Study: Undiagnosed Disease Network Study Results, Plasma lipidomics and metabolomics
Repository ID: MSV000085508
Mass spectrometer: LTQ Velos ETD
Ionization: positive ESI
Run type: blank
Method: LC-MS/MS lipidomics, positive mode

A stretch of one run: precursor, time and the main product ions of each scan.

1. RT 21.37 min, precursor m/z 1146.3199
1111.7708 52
1111.0686 999
1109.4402 114
1094.7673 84
1085.5419 38
1066.0575 47
815.1340 49
650.8774 26
519.1288 53
503.1057 99
445.0312 32
428.9751 635
427.9366 20
371.0756 175
358.9525 96
355.1483 746
345.0301 34
341.0525 167
326.8419 56
325.0576 160
299.0043 32
281.0500 265
269.0011 29
267.2120 47
265.0132 47

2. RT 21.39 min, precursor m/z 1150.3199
1115.1763 999
1112.9956 219
520.1781 30
505.4503 196
445.0561 66
431.1867 132
430.1740 340
429.1085 88
416.1272 32
373.2666 215
357.3369 30
355.1382 164
282.0422 36

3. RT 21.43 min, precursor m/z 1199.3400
1183.3077 257
1180.7997 172
1178.5574 401
1162.7119 66
1139.9600 999
1066.4122 118
1065.3118 289
1053.8674 131
1051.3760 210
1034.0236 158
992.9614 112
976.1819 200
966.3976 189
956.7845 87
938.9852 170
850.3203 288
843.7197 232
704.4467 72
664.2612 91
661.6782 327
642.2398 157
519.4675 174
503.0387 59

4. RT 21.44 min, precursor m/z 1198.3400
1182.0532 170
1181.1351 999
1180.0309 294
1154.5383 192
1137.8853 332
1113.2894 265
1111.9075 100
1109.4386 36
1104.4738 102
1073.3514 161
1067.4725 27
1062.3859 27
983.7826 149
982.6464 155
973.8923 465
898.7134 117
754.3399 98
752.9387 83
712.9677 161
511.2910 39
356.2111 152

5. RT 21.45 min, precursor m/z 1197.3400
1181.1362 900
1178.9069 999
1166.1227 475
1161.2426 961
1153.1442 348
1151.0602 390
1140.3325 393
1137.0365 685
1119.5006 361
1102.9664 144
1061.6093 152
1060.9667 473
1048.9502 365
975.3688 248
974.3655 575
954.8188 201
941.4410 591
899.5986 785
896.8791 325
895.0121 391
832.6205 423
775.1983 156
743.5204 350
721.9396 223
716.5668 143
701.3643 361
676.7552 306
585.1721 294

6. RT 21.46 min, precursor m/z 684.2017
489.0558 34
475.0034 91
429.0885 445
418.9955 50
415.0370 36
400.9845 172
359.0286 794
355.0701 731
344.9771 13
342.9970 15
341.0177 999
339.0396 10
324.9860 30
299.0616 143
295.1028 35
285.0098 190
281.0512 190
266.9989 94
239.0951 169
225.0430 290
223.0638 69
221.0844 460
209.0115 20
207.0324 90
167.0556 40
149.0449 308
147.0656 77

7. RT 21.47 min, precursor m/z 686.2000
477.0024 131
431.0866 601
430.0895 243
429.0883 301
402.9825 197
400.9846 130
361.0260 855
360.0291 456
359.0285 763
357.0676 710
356.0705 425
355.0699 662
343.0155 999
342.0179 591
341.0175 980
299.0614 171
287.0067 130
285.0096 241
281.0509 253
239.0950 246
227.0395 139
225.0430 490
223.0792 237
222.0848 189
221.0844 746
151.0415 128
149.0448 643
147.0656 159

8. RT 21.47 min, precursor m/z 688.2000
433.0849 257
432.0867 244
431.0870 362
402.9823 174
363.0236 274
362.0264 370
361.0257 710
360.0292 328
359.0341 295
358.0682 312
357.0676 648
356.0703 287
355.0701 221
345.0136 342
344.0156 421
343.0154 999
342.0182 416
341.0171 366
287.0069 146
283.0484 173
239.0949 170
227.0395 229
225.0432 317
223.0806 342
222.0847 226
221.0842 406
151.0416 192
149.0448 444

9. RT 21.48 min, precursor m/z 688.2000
655.0812 21
449.0869 25
448.1541 19
447.0934 30
433.0286 838
432.0455 620
431.0174 999
430.0699 268
429.0205 147
361.0122 42
360.2377 21
359.0359 127
358.0238 105
357.0074 232
356.0399 97
355.0235 70
344.9787 77
343.9866 81
342.9498 169
341.9675 48
340.9551 62
297.1027 12
282.9716 18
280.9768 12
268.9926 20
266.8904 13
223.1165 22
220.9910 16

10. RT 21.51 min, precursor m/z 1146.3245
1111.6302 13
1111.0005 999
1109.3794 31
1103.6249 40
1062.1393 127
1059.5427 103
1031.8188 21
994.8633 137
943.7260 67
889.4516 52
812.7565 24
741.1188 15
502.9932 98
429.1245 317
355.0795 92
340.8583 47
298.9382 73
281.1235 67

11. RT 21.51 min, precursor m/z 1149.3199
1140.8721 748
1114.1819 999
1113.3065 651
1051.0104 334
652.8257 69
577.3478 89
503.3743 158
430.0297 156
429.0858 97
374.0254 144
372.0381 35
359.0886 476
287.0921 43
268.0525 398
240.8809 55

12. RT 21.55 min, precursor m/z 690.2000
657.1581 21
449.1261 23
447.0408 20
435.0215 475
434.0309 434
433.0130 999
432.0429 512
431.0193 365
430.1063 78
429.0373 20
361.9960 16
360.9950 97
360.0453 87
359.0655 157
358.0776 81
357.0757 184
356.0992 22
346.9659 28
345.9426 51
344.9444 128
343.9902 109
342.9202 102
342.0103 27
341.0919 20
299.1582 26
297.1335 19
284.0923 21
222.0741 19

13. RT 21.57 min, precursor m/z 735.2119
718.7642 381
717.7040 468
716.7600 999
700.5830 373
699.7769 212
697.6252 152
691.8851 151
678.8332 221
675.6456 588
674.5757 411
672.7977 266
661.3977 343
635.7580 333
620.8835 163
617.6708 353
611.5511 290
609.2735 180
605.6191 199
591.9101 434
577.3414 180
567.4352 163
550.6153 251
471.5576 246
464.5220 211
453.2592 197
391.3304 166
367.4207 174
269.1858 321

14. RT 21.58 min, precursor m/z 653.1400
636.6068 217
635.7849 398
635.1489 225
626.0784 200
623.2309 122
606.4442 189
593.2724 999
584.2160 101
578.6511 268
573.7544 109
564.2942 124
551.3910 138
529.4476 195
518.1428 382
491.2009 192
430.8189 341
415.8631 188
409.2774 129
402.7736 200
369.4489 152
358.2710 127
357.0851 196
355.1898 201
335.3010 127
305.2334 134
297.1196 168
279.0113 137
222.1242 102

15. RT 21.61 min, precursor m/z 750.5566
741.0364 176
733.7623 229
732.4843 579
731.5820 256
726.4597 158
716.9383 192
715.4346 496
714.3732 242
704.6205 116
693.6683 101
692.5541 399
690.5161 104
689.6932 286
687.4018 289
669.5251 179
666.4857 134
665.6055 188
663.4060 999
646.5349 103
637.5757 131
625.8599 97
605.5080 117
582.3644 123
568.4129 96
564.4722 100
493.8090 176
480.5869 94
451.4042 97

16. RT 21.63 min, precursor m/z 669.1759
660.9451 125
652.3873 232
651.5354 999
650.4083 708
633.5242 138
621.5110 142
611.4554 114
609.4720 290
595.5139 131
592.5245 128
583.4588 125
581.2574 122
557.5516 127
556.5775 233
553.2929 167
545.5677 131
532.9186 191
531.5012 149
513.1020 112
509.3084 166
492.5825 111
427.0388 275
353.1161 135
348.9978 179
311.3710 131
251.1074 198
204.8307 201
192.1703 106

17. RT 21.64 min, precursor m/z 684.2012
489.0554 30
475.0031 88
429.0887 442
418.9955 54
415.0374 37
400.9848 159
359.0287 780
355.0702 711
344.9768 14
342.9955 16
341.0178 999
326.9643 13
324.9868 29
299.0618 145
295.1035 34
285.0099 176
281.0514 187
266.9992 81
239.0952 156
225.0430 292
223.0639 74
221.0845 473
209.0124 25
207.0327 75
167.0556 39
149.0449 291
147.0656 70

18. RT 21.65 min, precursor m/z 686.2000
431.0872 562
430.0894 164
429.0881 244
402.9811 198
361.0262 746
360.0289 364
359.0283 739
357.0674 725
356.0713 300
355.0698 601
343.0153 999
342.0182 489
341.0177 948
299.0624 191
287.0062 133
285.0098 230
283.0483 121
281.0508 207
239.0953 209
227.0391 150
226.0431 115
225.0431 500
223.0790 210
222.0854 200
221.0843 641
207.0317 117
149.0447 526
147.0658 122

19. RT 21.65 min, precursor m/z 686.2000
653.2097 11
447.2069 30
446.2554 13
431.8131 13
431.0892 999
430.1107 365
429.0859 484
361.1420 24
360.1646 15
359.2834 17
357.0686 173
356.1315 90
355.0798 123
343.1003 146
342.0619 56
341.0773 100
297.0980 19
283.2108 26
282.1005 16
281.1196 13
223.1386 17
221.0998 38

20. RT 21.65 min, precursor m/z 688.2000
433.0852 252
432.0876 164
431.0869 332
363.0236 323
362.0258 277
361.0254 779
360.0285 263
359.0613 236
358.0678 260
357.0671 671
356.0708 262
355.0688 170
345.0135 396
344.0153 370
343.0148 999
342.0174 300
341.0170 265
301.0600 130
287.0060 177
239.0952 151
227.0388 210
226.0428 124
225.0429 319
223.0807 295
222.0843 197
221.0844 394
151.0409 163
149.0446 393

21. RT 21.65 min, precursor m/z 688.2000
655.1526 40
449.1199 24
447.1790 19
432.9943 982
432.0217 684
431.0140 999
430.0729 304
429.0402 145
374.1116 24
363.0281 22
360.8814 76
358.9910 98
358.0366 110
357.0257 194
356.1179 66
354.9749 107
344.9807 71
343.9716 55
343.0333 206
341.9455 58
340.9575 45
314.9886 18
301.1901 21
296.1266 17
283.0144 31
282.0828 21
267.9700 29
223.0777 34

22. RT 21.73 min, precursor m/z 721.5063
704.9169 174
704.2531 445
703.2667 999
702.0986 82
694.6560 129
692.5546 79
686.6102 100
685.4572 297
675.5433 182
665.4721 148
663.5525 165
662.6676 117
661.5444 707
660.5934 220
647.4481 121
636.3273 283
633.3885 76
617.4456 95
605.7131 150
603.6977 89
589.6409 88
583.4709 75
533.4691 74
531.6511 112
373.0683 112
364.0919 132
323.1180 71
269.1971 75

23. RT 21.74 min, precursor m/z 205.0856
202.0212 11
189.2239 14
187.8250 32
187.0684 127
181.8622 21
177.1307 21
163.8300 453
159.1227 23
148.9080 999
146.9951 52
145.1192 11
140.9657 25
133.1510 12
125.0061 17
122.9278 95
121.0149 12
105.0672 26
103.9684 114

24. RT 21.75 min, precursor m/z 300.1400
286.0101 266
283.2237 999
282.2258 586
279.1290 20
272.1978 27
265.1916 32
259.7994 95
258.0513 106
241.9803 63
241.1804 175
239.8808 19
237.0334 62
222.1182 75
213.9016 50
205.9418 40
205.0474 41
204.0172 53
203.0571 61
191.1084 147
185.8499 73
172.0409 84
164.9686 198
140.8491 20
135.0045 78
114.0957 74
98.0773 23

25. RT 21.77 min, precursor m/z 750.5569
733.5057 399
732.5972 985
731.5854 244
728.7285 90
723.4926 122
715.5245 355
714.7109 122
713.8886 259
709.3863 138
704.5425 148
693.1857 107
692.3969 502
691.6758 131
690.3806 141
689.5052 87
687.6623 94
669.5826 116
666.4268 89
665.1636 418
663.3853 999
643.8596 143
618.3445 133
607.6004 213
590.4392 108
582.4039 119
576.3486 92
542.8842 88
539.3875 157

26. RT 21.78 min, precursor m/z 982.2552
712.2134 47
631.0807 38
514.0359 43
479.4422 47
469.6660 39
431.3923 40
429.0905 96
361.3746 49
359.0287 333
355.0698 999
341.0177 369
339.6512 48
324.9919 47
299.0610 417
285.0099 489
281.0506 448
266.9987 213
225.0429 145
223.0636 196
214.2379 47
160.1958 52
149.0447 129

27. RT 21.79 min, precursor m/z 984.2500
619.1056 113
415.7682 115
359.0286 240
357.0672 409
356.0707 293
355.0695 999
343.0192 155
341.0156 422
324.8090 118
299.0609 491
290.9096 107
285.0091 410
281.0519 381
223.0650 263
215.7901 108
185.2135 99
179.9812 136
149.0441 147
144.0206 140
94.0379 105

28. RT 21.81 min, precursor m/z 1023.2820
1005.8686 780
1004.9182 999
995.7727 159
994.7935 336
987.3876 240
978.7655 121
976.8327 251
967.8382 190
965.8397 437
963.7167 217
962.9001 276
938.1973 306
935.3140 152
905.1600 148
891.6926 156
835.2171 132
819.4547 168
799.7741 120
766.4766 122
751.3016 168
711.6970 115
703.3741 129
701.2726 133
689.5461 147
673.4461 138
618.5764 141
479.2081 161
283.2445 243

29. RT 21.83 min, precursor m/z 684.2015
489.0557 31
475.0036 89
429.0883 457
418.9946 54
415.0372 41
400.9843 201
359.0284 855
355.0698 748
344.9770 15
342.9937 16
341.0175 999
324.9857 33
299.0615 150
295.1028 36
285.0096 210
281.0511 212
266.9991 102
239.0951 163
225.0428 294
223.0639 80
221.0843 498
209.0116 20
207.0324 85
167.0554 50
149.0448 336
147.0656 90

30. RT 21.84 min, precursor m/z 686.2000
668.4388 129
477.0011 122
431.0863 667
430.0896 246
429.0871 327
402.9819 226
361.0264 825
360.0286 460
359.0290 742
357.0673 762
356.0700 307
355.0700 663
343.0154 992
342.0186 526
341.0173 999
287.0066 120
285.0093 211
283.0494 141
281.0506 215
239.0950 242
227.0392 139
226.0417 111
225.0431 446
223.0800 259
222.0850 164
221.0843 790
149.0448 620
147.0652 151

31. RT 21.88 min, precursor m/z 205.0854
205.0863 999
198.2458 47
193.8573 65
163.9689 223
163.8616 53
154.8098 64
142.9054 58
108.1151 51
104.0701 95
90.8815 49

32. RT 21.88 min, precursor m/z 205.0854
187.1234 30
182.1126 12
177.2024 20
163.8848 375
161.0796 12
159.0946 75
148.9618 999
147.1379 17
105.0683 132
104.1055 116

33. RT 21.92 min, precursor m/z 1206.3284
1190.0226 119
1188.4431 929
1172.0292 274
1170.2137 350
1165.7155 244
1147.0382 104
1145.3699 132
1045.7185 89
1018.9437 140
779.8784 179
711.1686 156
590.6007 79
549.9672 207
504.0582 107
490.0890 84
488.8983 125
475.0354 118
445.9271 329
430.0811 473
429.1269 262
356.0093 176
354.9300 999
341.7243 102
340.9650 226
324.9000 215
281.1072 404
266.9503 455
264.9800 157

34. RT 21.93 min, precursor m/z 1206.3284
1188.9364 258
1188.0504 280
1171.2214 436
1169.0988 886
1150.9292 176
1148.7412 341
1145.7031 610
1144.2332 192
1121.1187 175
1072.0394 182
1070.5233 397
987.8979 214
961.5170 309
800.6144 254
797.8037 164
727.7335 345
710.1186 275
642.7692 325
637.1934 495
631.6802 167
563.0516 509
489.0116 229
429.0489 999
415.0782 308
358.9747 196
355.0366 772
266.9523 454
250.9020 191

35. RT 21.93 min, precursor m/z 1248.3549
1231.7135 861
1230.7843 999
1214.8488 469
1214.2023 546
1187.0920 179
1177.6285 469
1164.0215 346
1133.9463 194
1010.9324 450
1005.7918 569
914.3791 418
901.7205 195
867.5925 249
810.6898 610
698.9544 126
691.0883 184

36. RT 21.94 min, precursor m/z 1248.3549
1233.5149 363
1232.7020 541
1231.1265 479
1229.6658 999
1215.8550 417
1205.3545 100
1187.9274 181
1174.8503 208
1163.4747 335
1132.9479 650
1112.6689 119
1105.6141 209
1103.9258 135
1095.2408 217
1007.0870 170
940.6874 323
898.3349 89
879.6621 241
837.8933 64
713.6005 878
706.3745 662
672.3859 57

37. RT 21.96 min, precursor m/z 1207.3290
1192.0164 999
1191.0541 622
1171.3679 344
1153.6064 871
1151.6432 420
1150.4432 276
1148.9208 394
1131.7078 257
1129.1825 487
1124.7577 575
1120.8936 353
1101.9058 414
1095.5854 365
1079.7062 526
1063.8414 617
728.9157 268
727.2828 299
713.0084 443
656.1705 468
563.9189 389
489.0313 413
432.0959 539
429.2026 707
416.0388 321
374.0239 267
363.1174 256
355.1788 715
282.9999 469

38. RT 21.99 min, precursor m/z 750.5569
733.5206 343
732.5707 999
731.5779 420
723.4014 119
715.7783 421
714.7411 240
713.9822 192
709.0529 154
692.5952 514
691.6827 95
690.5742 302
689.5898 132
687.5591 360
686.5829 80
672.6365 178
664.9541 126
663.4601 918
629.5384 223
623.4967 92
620.6226 80
607.7108 176
591.8519 95
582.2889 126
518.4213 102
493.3085 121
364.1507 100
342.0752 99
269.2688 93

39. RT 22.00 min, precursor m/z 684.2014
489.0560 31
475.0027 81
429.0884 430
418.9947 51
415.0366 28
400.9845 162
373.0798 10
359.0286 764
355.0700 687
344.9774 10
342.9959 14
341.0176 999
326.9632 17
324.9868 29
299.0618 121
295.1027 31
285.0095 174
281.0511 162
266.9990 82
239.0950 165
225.0429 298
223.0636 76
221.0844 452
209.0114 18
207.0322 88
167.0555 39
149.0448 298
147.0656 69

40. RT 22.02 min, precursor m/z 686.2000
477.0024 122
431.0867 614
430.0890 173
429.0888 266
402.9831 180
361.0262 741
360.0293 385
359.0283 708
357.0678 713
356.0698 367
355.0700 535
343.0153 999
342.0180 512
341.0175 913
301.0590 115
299.0619 135
287.0068 110
285.0095 253
281.0511 231
239.0950 212
227.0398 120
225.0431 408
223.0792 229
222.0853 192
221.0843 694
151.0421 114
149.0448 518
147.0660 124

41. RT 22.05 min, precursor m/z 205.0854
175.1929 22
164.0045 392
162.0847 18
148.9605 999
146.9305 61
145.1923 23
128.0386 14
121.1201 91
111.0766 19
105.0488 80
104.0675 125

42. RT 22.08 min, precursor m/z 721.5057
704.5196 593
703.5414 859
702.6470 365
694.6450 131
686.6368 173
685.4930 597
675.5246 156
665.5902 94
663.4858 273
662.7964 198
661.2446 999
658.5697 136
647.5244 205
643.6830 91
636.6620 151
635.6433 109
633.4797 157
605.4496 128
603.5206 126
592.2568 92
591.1949 102
586.0760 156
533.2534 97
497.4683 86
483.4147 127
480.3638 86
435.2718 88
371.2139 91

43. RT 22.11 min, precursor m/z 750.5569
742.1536 110
733.6185 395
732.5750 749
731.6956 376
715.6514 399
714.5870 292
713.6982 101
709.4342 189
703.5472 232
694.4462 96
692.4119 390
690.6049 398
687.6134 141
673.6661 207
671.6062 115
669.6440 194
665.2933 278
663.4099 999
660.9033 98
626.5557 96
595.2431 143
593.5641 125
592.3807 103
582.4332 148
578.4460 103
575.8705 136
540.3942 93
539.1721 136

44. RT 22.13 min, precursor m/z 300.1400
283.1565 999
282.1442 314
263.9846 59
257.9830 51
254.1889 100
245.1186 51
240.0589 47
237.1064 46
230.1098 11
229.0085 31
226.1286 55
218.0671 165
215.1386 45
212.1977 42
205.2343 36
202.8502 32
186.0874 166
184.9549 32
175.1305 110
168.1406 17
163.0910 72
156.1757 16
126.1126 29
122.9573 71
114.0427 64
109.0903 55
97.1086 13
94.1006 45

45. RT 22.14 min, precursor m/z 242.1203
224.1710 410
213.0904 48
206.1435 48
204.9559 38
200.9725 41
200.0823 151
199.2206 38
198.0719 85
196.1508 158
195.1439 54
189.1167 37
185.1952 26
184.2137 27
183.0172 99
181.9577 999
171.1901 28
156.1096 167
154.0516 33
151.8115 47
150.0343 50
130.0613 56
125.9781 62
124.0687 42
122.0874 36
111.9450 67
98.1074 70
96.0934 41
81.0031 31

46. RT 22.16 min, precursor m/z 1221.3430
1186.2051 999
1185.0734 566
1183.7474 86
1174.9347 32
947.6282 61
742.2255 94
654.6566 58
520.2061 64
504.2729 160
502.9555 143
502.0416 24
446.1072 46
445.1875 191
430.1169 89
429.0290 201
415.1999 39
370.0333 37
356.1277 242
355.1349 586
341.9919 34
341.1256 59
328.0692 37
327.0753 206
295.2295 31
281.3037 19
270.0983 25
266.9814 84

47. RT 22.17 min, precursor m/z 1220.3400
1201.8770 31
1185.1260 999
1184.2004 348
1182.5303 44
1168.5803 53
1165.9083 42
1164.9446 29
1144.0409 37
1042.6862 32
1034.5238 34
963.4465 113
947.2158 130
843.9495 49
651.1483 47
577.0533 66
519.2197 30
503.0604 588
444.9904 83
444.3153 29
429.0347 554
414.9091 106
371.0587 192
369.2296 76
354.9744 554
340.9229 186
324.9787 91
281.0819 205
266.9659 60

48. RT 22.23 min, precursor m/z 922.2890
874.5370 21
788.4078 20
777.7520 15
575.7327 15
429.0877 104
415.0361 51
371.1023 36
359.0286 322
355.0698 999
341.0172 418
339.0367 18
336.0239 13
324.9873 32
299.0616 252
285.0096 408
281.0510 320
266.9990 174
225.0429 78
223.0636 107
221.0840 28
207.0315 23
149.0448 127
147.0660 44
128.0166 17

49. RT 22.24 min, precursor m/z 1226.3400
1191.1713 999
1110.8527 133
1082.2356 271
359.1515 138
357.1425 200
294.9735 245
266.9602 148

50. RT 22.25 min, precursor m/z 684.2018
569.4031 22
489.0558 32
475.0040 74
429.0887 446
418.9949 57
415.0362 36
400.9842 161
359.0288 799
355.0701 754
344.9760 13
342.9963 14
341.0178 999
326.9670 12
324.9868 24
299.0616 137
295.1041 40
285.0098 193
281.0512 188
266.9990 88
239.0951 155
225.0430 264
223.0637 72
221.0845 467
209.0118 24
207.0323 87
167.0556 48
149.0449 310
147.0656 70

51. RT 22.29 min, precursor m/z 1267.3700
1252.2904 62
1251.4423 412
1249.8341 284
1249.2168 999
1213.8647 130
1208.3589 151
1207.1407 93
1204.4303 47
1182.6614 141
1181.4633 297
1154.0043 157
1149.4347 263
1134.8707 65
1131.3440 252
1069.5105 185
1045.0104 78
1034.5717 194
1015.1752 358
1014.0956 222
1008.0813 55
1007.0196 171
915.0205 79
875.2856 93
815.2520 87
699.1787 716
673.6161 74
544.1875 67
487.1996 60
